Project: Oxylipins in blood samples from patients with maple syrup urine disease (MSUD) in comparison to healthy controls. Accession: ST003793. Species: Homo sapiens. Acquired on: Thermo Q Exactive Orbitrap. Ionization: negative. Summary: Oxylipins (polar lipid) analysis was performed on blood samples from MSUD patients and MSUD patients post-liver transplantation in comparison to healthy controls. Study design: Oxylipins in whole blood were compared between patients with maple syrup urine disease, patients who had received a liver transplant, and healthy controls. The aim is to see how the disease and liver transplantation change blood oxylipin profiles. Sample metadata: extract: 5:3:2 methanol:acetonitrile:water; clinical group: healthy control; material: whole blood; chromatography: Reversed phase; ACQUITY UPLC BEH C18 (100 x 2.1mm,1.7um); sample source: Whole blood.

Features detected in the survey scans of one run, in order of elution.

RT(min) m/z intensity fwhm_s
1.70 534.213 5.7e4 4
1.71 153.066 4.6e5 61
1.71 181.072 9.4e4 25
1.71 275.152 8.0e4 32
1.71 158.035 6.5e4 2
1.71 239.059 6.1e4 2
1.71 237.135 5.7e4 2
1.71 209.104 1.4e5 27
1.71 277.131 7.7e4 12
1.72 157.051 3.1e5 28
1.72 124.039 3.0e5 60
1.72 212.104 1.7e5 55
1.72 172.062 1.3e5 28
1.72 193.109 1.3e5 59
1.72 182.056 1.3e5 23
1.72 142.040 9.6e4 29
1.72 121.059 9.4e4 39
1.72 246.100 9.1e4 13
1.72 231.088 9.1e4 26
1.72 183.897 8.6e4 51
1.72 232.998 8.3e4 18
1.72 226.083 7.0e4 10
1.72 154.897 6.6e4 2
1.72 268.130 6.3e4 5
1.72 173.117 6.2e4 4
1.72 594.877 6.1e4 4
1.72 201.087 2.2e5 56
1.72 208.072 9.3e4 29
1.72 167.045 8.7e4 26
1.72 168.066 8.0e4 40
1.72 132.019 7.1e4 4
1.72 162.030 6.7e4 5
1.73 318.512 7.8e4 3
1.73 164.065 7.3e4 9
1.73 126.018 6.4e4 5
1.73 140.034 5.8e4 3
1.74 171.027 9.8e4 41
1.74 223.083 6.6e4 2
1.74 156.040 6.1e4 3
1.74 150.030 1.8e5 26
1.75 191.093 3.8e5 33
1.75 160.975 1.8e5 64
1.75 205.073 1.6e5 26
1.75 263.115 1.2e5 29
1.75 204.088 1.1e5 30
1.75 163.050 1.0e5 27
1.75 207.124 7.8e4 10
1.75 239.115 7.3e4 11
1.75 184.108 7.2e4 16
1.75 115.029 6.8e4 13
1.75 204.966 6.5e4 2
1.75 463.943 6.3e4 14
1.75 264.136 6.2e4 6
1.75 231.931 6.2e4 42
1.75 263.151 5.9e4 2
1.75 229.119 5.9e4 7
1.75 207.113 6.6e4 4
1.76 161.082 1.4e5 28
1.76 103.013 9.2e4 41
1.76 177.040 5.4e4 2
1.76 480.797 2.0e5 45
1.76 144.922 9.9e4 68
1.76 104.024 7.6e4 19
1.76 112.998 7.5e4 35
1.77 112.050 1.6e5 42
1.77 242.115 1.1e5 52
1.77 137.054 1.0e5 28
1.77 118.965 1.0e5 59
1.77 133.059 8.2e4 27
1.77 139.061 8.1e4 23
1.77 243.099 5.3e4 2
1.78 175.062 4.1e5 27
1.78 205.109 4.0e5 60
1.78 176.082 3.9e5 62
1.78 168.077 3.9e5 62
1.78 203.093 3.6e5 31
1.78 133.051 3.6e5 28
1.78 164.046 3.5e5 26
1.78 197.092 3.4e5 55
1.78 236.104 3.3e5 58
1.78 222.088 2.8e5 30
1.78 105.044 2.6e5 61
1.78 144.056 2.5e5 27
1.78 129.066 2.3e5 57
1.78 188.082 2.1e5 62
1.78 186.078 2.0e5 28
1.78 187.062 2.0e5 26
1.78 147.920 1.9e5 122
1.78 237.099 1.9e5 27
1.78 138.030 1.9e5 26
1.78 161.045 1.8e5 57
1.78 216.089 1.5e5 24
1.78 191.056 1.5e5 23
1.78 251.115 1.5e5 24
1.78 119.060 1.3e5 34
1.78 107.037 1.1e5 29
1.78 162.077 1.1e5 27
1.78 176.046 1.1e5 25
1.78 190.061 1.1e5 27
1.78 167.056 1.1e5 27
